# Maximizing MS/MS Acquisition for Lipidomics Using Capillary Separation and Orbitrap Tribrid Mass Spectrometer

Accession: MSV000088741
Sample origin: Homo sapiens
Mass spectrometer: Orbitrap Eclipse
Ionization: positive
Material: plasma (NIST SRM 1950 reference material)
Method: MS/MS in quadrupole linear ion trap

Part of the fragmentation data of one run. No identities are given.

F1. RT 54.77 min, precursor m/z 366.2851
{88.079=100, 57.010=78, 58.944=55, 101.074=52, 349.360=44, 115.093=26, 80.988=22, 175.075=17, 97.052=15, 219.184=14, 102.114=14, 73.967=13, 284.186=12, 69.012=12, 135.171=11, 232.918=10, 217.171=10, 263.943=10, 348.254=9, 324.172=9, 100.065=8, 208.114=8}

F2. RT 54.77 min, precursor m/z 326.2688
{241.974=100, 58.915=15, 57.016=9, 183.025=7, 71.088=7, 87.934=6, 284.052=5, 121.115=5, 85.090=5, 117.080=4, 165.039=4, 228.039=4, 266.254=3, 146.956=3, 209.986=3, 175.025=2, 267.809=2}

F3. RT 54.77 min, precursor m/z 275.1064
{105.026=100, 197.052=49, 57.063=34, 257.303=31, 215.108=25, 256.927=23, 229.061=19, 80.975=17, 159.004=17, 139.155=15, 168.929=14, 94.980=13, 146.997=13, 149.098=12, 68.981=11, 109.009=11, 175.066=11, 54.927=10, 145.058=10, 82.940=9, 137.012=9, 134.875=9}

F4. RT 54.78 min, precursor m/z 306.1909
{99.087=100, 88.099=56, 73.055=8, 264.231=6, 259.871=5, 81.104=5, 164.862=4, 110.930=4, 84.972=4, 288.133=4, 88.974=4, 248.271=4, 217.974=4, 208.119=3, 102.097=3, 143.023=3, 260.189=3, 161.078=3, 109.099=2, 188.189=2, 147.892=2, 107.096=2}

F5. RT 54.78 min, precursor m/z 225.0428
{54.980=100, 83.060=59, 72.989=24, 100.065=5, 209.134=3, 56.912=3, 69.009=2}

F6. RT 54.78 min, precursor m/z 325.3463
{56.972=100, 97.097=41, 71.011=40, 111.152=36, 307.162=33, 82.977=23, 182.997=20, 85.114=18, 68.964=16, 122.993=13, 223.118=13, 58.943=12, 109.136=12, 86.072=11, 262.271=11, 175.151=10, 237.214=10, 185.148=10, 251.045=10, 87.983=9, 105.022=9, 125.062=9}

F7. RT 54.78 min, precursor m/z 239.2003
{221.034=100, 90.966=63, 72.996=47, 56.996=29, 105.043=24, 89.007=23, 69.041=13, 197.156=13, 133.048=13, 123.082=12, 161.086=11, 58.990=10, 95.044=10, 163.137=9, 183.032=8, 96.989=8, 165.119=7, 71.011=7, 106.922=7, 193.145=7, 141.148=7, 149.191=7}

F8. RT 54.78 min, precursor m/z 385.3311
{224.938=100, 239.005=50, 221.101=41, 298.982=23, 166.921=18, 99.054=18, 73.074=16, 148.979=15, 226.998=15, 295.124=14, 91.080=14, 357.704=10, 313.076=4, 74.063=3, 280.926=3}

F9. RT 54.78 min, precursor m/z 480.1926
{373.142=100, 222.928=93, 395.712=71, 142.057=69, 302.932=64, 227.187=63, 353.691=62, 239.098=56, 354.741=52, 371.329=46, 298.718=44, 299.104=44, 301.148=41, 371.884=40, 240.735=38, 300.040=38, 287.167=37, 438.794=33, 89.105=31, 229.153=31, 226.128=31, 285.149=31}

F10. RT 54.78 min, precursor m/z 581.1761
{381.752=100, 465.906=81, 423.782=70, 353.836=41, 411.853=20, 549.875=18, 196.979=17, 411.313=14, 396.867=13, 508.146=12, 526.141=11, 498.072=10, 507.830=9, 368.765=9, 410.995=9, 480.835=9, 198.049=8, 483.784=7, 396.197=7, 327.041=6, 564.534=6, 354.369=6}

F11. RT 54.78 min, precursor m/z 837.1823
{184.108=100, 656.950=51, 527.897=46, 551.684=40, 470.771=36, 533.102=26, 374.868=24, 605.390=21, 500.991=21, 431.411=21, 577.511=20, 516.800=20, 135.097=17, 552.711=17, 526.130=17, 583.969=17, 223.026=16, 356.058=16, 171.159=15, 373.741=15, 522.572=15, 510.333=14}

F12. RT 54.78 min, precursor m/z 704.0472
{552.807=100, 426.677=70, 384.814=65, 619.871=47, 184.091=44, 620.932=41, 617.967=38, 538.836=38, 511.960=37, 468.904=36, 427.015=35, 538.212=33, 510.793=29, 525.825=28, 454.346=27, 410.218=26, 355.132=25, 594.028=24, 374.358=23, 537.813=21, 686.497=19, 584.888=19}

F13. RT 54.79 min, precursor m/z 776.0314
{510.941=100, 542.890=76, 426.861=71, 716.002=69, 578.973=66, 384.767=54, 514.777=53, 468.877=50, 606.012=38, 441.800=29, 483.973=28, 552.992=25, 591.871=21, 526.954=19, 592.824=18, 399.822=16, 467.816=15, 515.942=15, 455.912=14, 356.662=13, 400.733=12, 495.835=11}

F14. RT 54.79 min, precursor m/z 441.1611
{99.023=100, 352.074=37, 357.052=27, 102.111=25, 371.128=10, 159.036=9, 399.014=6, 184.103=6, 356.260=6, 354.744=5, 355.919=5, 135.040=4, 358.776=4, 83.063=4, 94.978=4, 423.268=4, 380.955=3, 385.245=3, 324.859=3, 353.174=3, 346.969=3, 199.144=3}

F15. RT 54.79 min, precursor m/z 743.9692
{540.944=100, 286.279=94, 498.842=57, 184.056=52, 622.992=51, 622.510=49, 513.768=47, 456.780=35, 414.774=23, 513.310=21, 386.805=19, 580.701=16, 541.393=16, 471.063=15, 512.102=15, 525.851=13, 358.895=11, 402.066=11, 587.847=10, 400.941=10, 448.893=9, 284.320=9}

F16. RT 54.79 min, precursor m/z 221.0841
{148.974=100, 91.011=24, 73.039=21, 75.100=11, 92.993=11, 208.969=8, 177.018=7, 44.909=5, 56.994=5, 205.210=4, 97.125=4, 121.096=4, 81.043=3, 167.078=3, 163.034=3, 195.179=3, 181.099=2, 94.993=2, 62.931=2, 89.026=2, 92.055=2}

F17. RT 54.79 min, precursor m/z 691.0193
{549.010=100, 521.881=45, 553.856=30, 507.109=30, 356.955=24, 506.732=22, 469.774=22, 464.972=20, 423.073=20, 380.913=17, 479.869=15, 580.948=13, 497.913=11, 398.868=11, 455.533=11, 539.170=10, 369.083=10, 548.594=10, 372.002=9, 414.081=9, 442.461=9, 527.239=9}

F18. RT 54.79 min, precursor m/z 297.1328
{227.041=100, 225.067=31, 91.102=27, 73.026=24, 56.952=18, 54.976=16, 226.160=13, 228.993=12, 280.936=10, 69.028=10, 81.005=9, 70.968=9, 83.072=9, 93.077=8, 97.094=7, 85.044=7, 282.810=6, 283.193=6, 75.004=5, 125.117=5, 92.090=4, 279.268=4}

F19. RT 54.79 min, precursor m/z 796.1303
{102.047=100, 555.065=24, 184.070=10, 738.466=8, 586.817=7, 103.138=7, 718.993=7, 485.840=7, 358.970=6, 525.794=5, 474.734=5, 556.057=4, 508.794=4, 540.674=4, 429.191=4, 380.014=4, 636.338=4, 156.880=3, 442.689=3, 512.868=3, 428.846=3, 759.226=3}

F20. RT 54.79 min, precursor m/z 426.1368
{355.712=100, 383.829=35, 228.976=12, 100.908=8, 397.931=6, 356.337=6, 270.969=6, 369.655=5, 349.110=4, 102.095=4, 370.050=4, 57.050=3, 357.940=3, 58.992=3, 356.742=3, 397.435=2, 228.191=2}

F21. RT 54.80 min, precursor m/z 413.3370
{249.287=100, 357.676=75, 71.008=63, 56.906=57, 111.088=49, 295.074=44, 58.933=43, 358.199=43, 84.932=42, 277.147=41, 74.100=35, 170.936=32, 203.008=31, 86.918=30, 164.903=30, 221.195=28, 279.115=26, 355.898=25, 301.244=23, 355.341=21, 329.006=20, 312.065=20}

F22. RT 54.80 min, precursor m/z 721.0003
{89.122=100, 428.840=88, 444.786=80, 431.756=75, 487.809=72, 512.819=72, 496.678=70, 526.692=65, 486.355=58, 445.682=52, 569.457=51, 483.884=49, 513.935=47, 509.748=47, 511.761=46, 356.860=46, 373.905=46, 629.080=45, 515.546=45, 412.831=45, 485.482=44, 403.130=44}

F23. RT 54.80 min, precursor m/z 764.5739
{183.991=100, 102.133=31, 679.658=12, 625.786=7, 670.936=7, 184.926=6, 707.461=5, 679.215=4, 625.392=4, 583.813=4, 499.149=3, 336.280=3, 467.319=3, 551.549=3, 419.907=3, 204.187=3, 115.880=3, 395.247=3, 379.036=3, 543.135=3, 432.119=3, 111.086=3}

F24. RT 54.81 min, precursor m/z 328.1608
{239.108=100, 221.143=91, 224.918=47, 98.956=32, 154.051=9, 57.035=9, 72.983=9, 243.986=9, 293.271=8, 227.234=8, 102.103=8, 234.010=7, 91.115=7, 153.121=7, 251.981=6, 90.063=6, 251.089=6, 229.127=6, 104.999=6, 237.841=5, 310.067=5, 85.074=4}

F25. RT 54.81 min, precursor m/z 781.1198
{88.113=100, 551.958=87, 583.836=28, 184.088=28, 467.912=22, 509.785=20, 525.031=16, 440.811=15, 425.887=13, 398.893=12, 481.685=11, 584.182=10, 576.803=10, 630.031=10, 400.330=9, 482.750=9, 88.899=8, 543.750=7, 550.923=7, 454.900=7, 426.857=6, 557.153=5}

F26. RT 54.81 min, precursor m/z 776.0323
{718.008=100, 512.928=88, 428.673=62, 470.838=61, 443.742=54, 581.006=52, 516.727=50, 386.946=42, 544.784=39, 545.146=35, 608.086=33, 485.754=31, 517.846=26, 510.870=23, 555.030=21, 469.898=18, 513.442=17, 358.915=15, 402.872=15, 528.876=14, 481.504=14, 427.124=13}

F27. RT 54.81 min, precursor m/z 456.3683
{102.092=100, 73.988=26, 84.982=7, 88.080=6, 357.019=5, 267.064=4, 358.935=4, 387.044=3, 375.888=2, 384.761=2, 249.165=2, 357.969=2, 438.443=2, 439.376=2, 438.011=2, 56.952=2}

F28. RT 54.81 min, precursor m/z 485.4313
{102.103=100, 401.918=38, 202.011=24, 100.978=16, 356.332=15, 357.949=13, 443.876=13, 384.907=12, 430.055=11, 88.015=10, 373.992=8, 122.984=8, 283.965=8, 103.122=7, 357.232=7, 468.197=7, 84.094=7, 401.113=7, 372.015=6, 210.209=6, 74.048=6, 59.960=5}

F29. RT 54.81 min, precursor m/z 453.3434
{453.342=100, 435.290=37, 102.086=12, 209.115=10, 417.297=4, 355.316=3, 411.061=3, 336.282=3, 436.338=3, 326.313=3, 209.869=3, 103.058=2, 140.084=2, 71.030=2, 86.993=2, 182.142=2, 97.113=1, 289.066=1, 403.358=1, 335.274=1, 88.118=1, 213.976=1}

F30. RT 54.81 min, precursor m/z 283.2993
{142.029=100, 88.077=37, 54.921=10}
